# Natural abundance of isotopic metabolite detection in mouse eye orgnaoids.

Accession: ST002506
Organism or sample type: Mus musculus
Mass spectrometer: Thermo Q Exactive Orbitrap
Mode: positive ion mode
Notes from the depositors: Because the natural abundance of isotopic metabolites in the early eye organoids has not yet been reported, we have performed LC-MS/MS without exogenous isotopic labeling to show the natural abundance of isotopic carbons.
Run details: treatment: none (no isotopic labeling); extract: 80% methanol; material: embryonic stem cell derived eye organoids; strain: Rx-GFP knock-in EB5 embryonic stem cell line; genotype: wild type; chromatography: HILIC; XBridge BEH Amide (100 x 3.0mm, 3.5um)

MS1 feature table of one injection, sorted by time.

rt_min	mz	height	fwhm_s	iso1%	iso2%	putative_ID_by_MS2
10.92	105.042	3.5e7	34	-	-
10.92	186.986	9.0e5	62	-	-
10.94	64.016	7.8e7	13	-	-
10.94	515.007	2.0e7	45	-	-
10.94	597.010	1.2e7	41	-	-
10.94	679.011	7.7e6	39	17	-
10.94	761.013	4.8e6	41	19	-
10.94	200.040	3.9e6	49	-	-
10.94	843.016	3.2e6	39	24	9
10.94	268.983	1.1e6	255	-	-
10.94	364.046	1.1e6	31	16	-
10.97	282.043	1.4e6	42	13	-
11.00	156.077	4.5e6	50	6	-
11.02	463.014	1.0e6	70	-	-
11.05	146.019	2.5e7	70	-	-
11.05	186.988	9.0e5	19	-	-
11.08	104.992	1.2e8	31	-	-
11.13	64.016	6.8e7	13	-	-
11.13	77.070	1.4e7	11	-	-
11.16	164.920	8.2e6	5	-	-
11.19	83.060	5.7e6	170	-	-
11.21	77.070	1.9e7	18	-	-
11.27	164.920	2.3e7	11	-	-
11.27	246.923	1.2e7	16	2	5
11.27	142.938	1.1e7	16	-	-
11.27	410.929	4.2e6	18	7	3
11.27	492.932	2.8e6	18	11	-
11.27	262.897	1.3e6	16	-	-
11.27	262.888	8.9e5	13	-	-
11.27	388.854	8.6e5	13	-	-
11.29	328.926	7.4e6	16	4	4
11.29	183.965	5.5e6	16	-	-
11.29	180.894	2.5e6	16	-	-
11.29	205.947	2.0e6	16	-	-
11.29	574.934	1.8e6	19	14	-
11.29	306.851	1.5e6	13	-	-
11.29	656.937	1.3e6	19	20	-
11.29	284.869	1.2e6	13	-	-
11.29	738.939	9.7e5	21	19	-
11.29	166.916	9.3e5	16	-	-
11.29	344.900	9.1e5	18	-	-
11.29	204.913	8.2e5	18	-	-
11.37	104.992	1.0e8	11	-	-
11.46	64.016	4.9e7	6	-	-
11.46	123.055	1.6e7	18	-	-
11.48	104.992	9.5e7	6	-	-
11.51	64.016	5.9e7	6	-	-
11.54	105.042	2.8e7	21	-	-
11.54	77.070	1.8e7	21	-	-
11.56	123.055	1.2e7	111	-	-
11.59	530.981	2.6e6	103	16	-
11.59	186.988	1.1e6	89	-	-
11.59	694.985	9.8e5	84	-	-
11.62	612.982	1.7e6	92	-	-
11.64	64.016	6.0e7	6	-	-
11.75	146.019	2.4e7	27	-	-
11.78	64.016	6.7e7	11	-	-
11.86	118.086	8.6e6	8	-	-
11.91	64.016	6.4e7	19	-	-
11.91	90.091	2.6e6	11	-	-
11.99	77.070	1.9e7	16	-	-
12.02	146.019	2.2e7	15	-	-
12.21	64.016	6.4e7	13	-	-
12.24	90.091	9.1e6	6	5	-
12.29	77.070	1.5e7	19	-	-
12.40	64.016	5.8e7	10	-	-
12.53	105.042	3.1e7	34	-	-
12.53	146.019	2.4e7	11	-	-
12.56	104.992	1.1e8	61	-	-
12.56	118.086	7.7e6	27	-	-
12.58	242.961	1.2e6	137	-	-
12.61	64.016	6.6e7	8	-	-
12.69	77.070	1.9e7	15	-	-
12.69	90.091	3.0e6	92	-	-
12.69	84.044	2.4e6	35	4	-
12.69	308.933	1.1e6	147	-	-
12.72	114.066	8.6e6	58	-	-	C4H8N3O+
12.75	132.102	1.5e7	90	-	-	C6H14NO2+
12.77	62.982	2.3e6	82	-	-
12.83	64.016	6.9e7	16	-	-
12.88	64.016	6.7e7	10	-	-
12.88	105.042	3.1e7	27	-	-
12.93	104.992	1.3e8	8	-	-
12.93	118.086	6.5e6	32	-	-
12.96	268.992	2.5e6	191	-	-
13.02	186.987	9.4e5	132	-	-
13.02	104.988	8.7e5	37	-	-
13.18	64.016	7.3e7	15	-	-
13.20	105.042	3.3e7	19	-	-
13.28	146.019	2.4e7	18	-	-
13.28	62.982	2.8e6	23	-	-
13.28	186.992	2.4e6	205	-	-
13.31	104.992	1.3e8	8	-	-
13.37	64.016	5.2e7	6	-	-
13.42	64.016	7.9e7	16	-	-
13.42	146.019	2.4e7	10	5	-
13.47	77.070	1.4e7	8	-	-
13.50	118.086	5.8e6	11	-	-
13.53	104.992	1.3e8	27	2	-
13.53	62.982	2.5e6	21	-	-
